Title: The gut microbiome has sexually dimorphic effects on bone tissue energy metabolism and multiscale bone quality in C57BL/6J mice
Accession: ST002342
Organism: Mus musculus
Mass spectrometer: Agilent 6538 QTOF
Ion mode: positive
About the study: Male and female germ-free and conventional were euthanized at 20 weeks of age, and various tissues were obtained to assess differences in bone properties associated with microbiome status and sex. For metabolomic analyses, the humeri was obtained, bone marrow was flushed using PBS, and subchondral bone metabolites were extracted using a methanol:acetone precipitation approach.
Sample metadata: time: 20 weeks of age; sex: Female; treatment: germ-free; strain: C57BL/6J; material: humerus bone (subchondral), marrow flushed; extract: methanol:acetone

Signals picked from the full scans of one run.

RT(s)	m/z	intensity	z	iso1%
1349	259.108	2.5e3	-	-
1350	777.799	2.4e3	-	-
1350	116.102	2.2e3	-	-
1350	505.852	2.0e3	-	-
1352	124.280	2.5e3	-	-
1353	254.244	2.0e3	-	-
1353	215.139	1.8e3	-	-
1354	551.624	2.7e3	-	-
1354	573.840	2.4e3	-	-
1356	379.907	3.4e3	-	-
1356	719.843	3.0e3	-	-
1356	489.882	2.8e3	-	-
1356	227.158	2.6e3	-	-
1356	268.257	2.5e3	-	-
1357	515.882	2.9e3	-	-
1357	311.923	2.5e3	-	-
1357	105.994	1.5e3	-	-
1360	447.894	4.1e3	-	-
1360	106.955	2.2e3	-	-
1360	349.176	2.2e3	-	-
1360	252.871	2.2e3	-	-
1361	226.210	2.2e3	-	-
1361	761.829	2.1e3	-	-
1361	705.573	2.1e3	-	-
1361	872.812	1.5e3	-	-
1363	305.148	5.1e3	-	-
1363	437.190	4.9e3	-	-
1363	447.901	3.9e3	-	-
1363	583.873	3.4e3	-	-
1363	557.874	2.7e3	-	-
1363	651.855	2.7e3	-	-
1363	641.825	2.3e3	-	-
1364	139.104	6.2e3	-	-
1364	777.808	2.7e3	-	-
1364	116.106	2.5e3	-	-
1364	462.862	2.1e3	-	-
1364	666.822	1.8e3	-	-
1365	404.912	5.8e3	-	-
1365	693.843	2.7e3	-	-
1365	215.139	1.8e3	-	-
1365	812.830	1.8e3	-	-
1367	133.956	2.7e3	-	-
1367	787.831	2.6e3	-	-
1368	556.848	4.9e3	-	-
1368	254.244	2.1e3	-	-
1368	124.334	1.4e3	-	-
1369	709.819	2.2e3	-	-
1372	213.139	2.0e3	-	-
1375	124.264	1.6e3	-	-
1376	176.035	2.2e3	-	-
1378	161.013	2.3e3	-	-
1379	368.417	2.5e3	-	-
1382	284.907	2.5e3	-	-
1382	886.759	1.7e3	-	-
1383	938.769	1.8e3	-	-
1386	530.847	2.1e3	-	-
1387	488.867	5.9e3	-	-
1387	870.783	2.1e3	-	-
1387	124.183	1.6e3	-	-
1388	880.816	2.2e3	-	-
1388	530.855	2.2e3	-	-
1388	854.816	2.2e3	-	-
1390	830.796	1.7e3	-	-
1390	1016.786	1.6e3	-	-
1391	598.842	3.1e3	-	-
1391	762.809	2.3e3	-	-
1391	558.852	2.2e3	-	-
1393	556.856	5.4e3	-	-
1393	705.573	1.8e3	-	-
1394	305.154	5.8e3	-	-
1394	828.802	4.6e3	-	-
1394	379.913	2.4e3	-	-
1394	802.797	2.1e3	-	-
1394	349.176	2.0e3	-	-
1395	352.890	6.0e3	-	-
1395	556.848	5.1e3	-	-
1395	923.803	2.3e3	-	-
1395	948.802	2.1e3	-	-
1395	786.826	2.0e3	-	-
1397	624.837	5.1e3	-	-
1397	694.824	2.6e3	-	-
1397	116.102	2.3e3	-	-
1397	126.969	2.0e3	-	-
1397	1006.758	1.7e3	-	-
1398	744.839	4.3e3	-	-
1398	964.773	3.0e3	-	-
1398	812.830	2.8e3	-	-
1398	1100.747	2.1e3	-	-
1399	104.958	3.6e3	-	-
1399	289.119	2.8e3	-	-
1399	231.053	2.3e3	-	-
1401	1032.759	2.7e3	-	-
1401	217.077	2.3e3	-	-
1401	626.838	2.0e3	-	-
1402	305.148	4.5e3	-	-
1402	1042.788	3.3e3	-	-
1402	120.078	2.1e3	-	-
1402	750.783	1.9e3	-	-
1405	139.104	4.0e3	-	-
1405	1110.773	2.6e3	-	-
1406	422.875	3.2e3	-	-
1408	896.786	3.6e3	-	-
1409	974.801	4.7e3	-	-
1409	855.817	2.6e3	-	-
1410	174.143	2.0e3	-	-
1410	1178.760	1.9e3	-	-
1412	213.139	2.4e3	-	-
1413	437.190	2.7e3	-	-
1413	542.919	2.1e3	-	-
1413	1168.737	1.4e3	-	-
1414	336.925	5.9e3	-	-
1414	162.992	5.7e3	-	-
1414	349.176	2.5e3	-	-
1414	268.257	2.0e3	-	-
1416	305.154	5.1e3	-	-
1416	447.894	3.2e3	-	-
1416	598.842	2.3e3	-	-
1416	389.243	1.9e3	-	-
1416	245.095	1.8e3	-	-
1417	938.763	1.8e3	-	-
1418	556.848	4.5e3	-	-
1420	126.969	3.6e3	-	-
1420	744.839	3.4e3	-	-
1421	269.985	2.8e3	-	-
1421	136.045	2.4e3	-	-
1421	705.573	1.9e3	-	-
1422	282.271	1.9e3	-	-
1424	162.996	5.9e3	-	-
1424	420.882	5.1e3	-	-
1424	734.802	1.6e3	-	-
1425	139.121	5.2e3	-	-
1425	141.134	2.8e3	-	-
1425	240.230	1.5e3	-	-
1427	447.901	2.1e3	-	-
1427	282.277	1.9e3	-	-
1427	389.243	1.5e3	-	-
1428	133.956	2.4e3	-	-
1429	139.100	3.3e3	-	-
1429	116.102	2.9e3	-	-
1429	269.991	2.5e3	-	-
1429	268.257	1.9e3	-	-
1432	162.012	2.1e3	-	-
1432	284.907	1.9e3	-	-
1432	369.258	1.6e3	-	-
1433	139.104	3.6e3	-	-
1433	828.792	3.0e3	-	-
1433	111.091	2.3e3	-	-
1433	651.855	2.1e3	-	-
1433	213.007	1.8e3	-	-
1435	200.950	5.9e3	-	-
1436	124.152	3.1e3	-	-
1436	269.985	2.4e3	-	-
1437	217.077	2.4e3	-	-
1439	126.969	3.1e3	-	-
1439	215.139	2.0e3	-	-
1440	420.882	4.6e3	-	-
1440	437.183	3.3e3	-	-
1442	305.148	4.4e3	-	-
1443	231.058	3.1e3	-	-
1444	163.125	2.2e3	-	-
1444	311.002	2.0e3	-	-
1444	474.934	2.0e3	-	-
1446	542.919	1.9e3	-	-
1446	233.072	1.5e3	-	-
1447	198.125	3.2e3	-	-
1447	472.890	3.1e3	-	-
1447	104.012	1.4e3	-	-
1448	126.973	3.3e3	-	-
1450	269.985	2.6e3	-	-
1450	240.224	1.5e3	-	-
1451	343.216	1.8e3	-	-
1454	336.925	2.7e3	-	-
1455	171.182	2.2e3	-	-
1459	349.176	2.2e3	-	-
1461	296.289	1.7e3	-	-
1461	102.264	1.2e3	-	-
1463	198.121	3.4e3	-	-
1463	139.104	2.7e3	-	-
1463	431.060	1.8e3	-	-
1465	651.855	1.8e3	-	-
1465	331.204	1.5e3	-	-
1466	420.882	3.1e3	-	-
1466	231.053	3.1e3	-	-
1466	102.215	1.3e3	-	-
1467	855.815	1.3e3	-	-
1469	1110.776	1.5e3	-	-
1469	273.160	1.3e3	-	-
1470	252.959	1.4e3	-	-
1472	215.119	1.2e3	-	-
1474	162.996	5.8e3	-	-
1474	231.058	2.9e3	-	-
1474	102.222	1.2e3	-	-
1476	252.965	1.4e3	-	-
1477	204.058	2.0e3	-	-
1478	254.244	2.0e3	-	-
1480	139.100	2.1e3	-	-
1482	136.045	1.9e3	-	-
1482	323.039	1.7e3	-	-
1482	102.348	1.4e3	-	-
1484	217.041	1.8e3	-	-
1484	163.125	1.3e3	-	-
1487	389.243	1.7e3	-	-
1487	102.229	1.5e3	-	-
1488	368.417	1.8e3	-	-
1489	678.892	1.7e3	-	-
1493	203.061	1.6e3	-	-
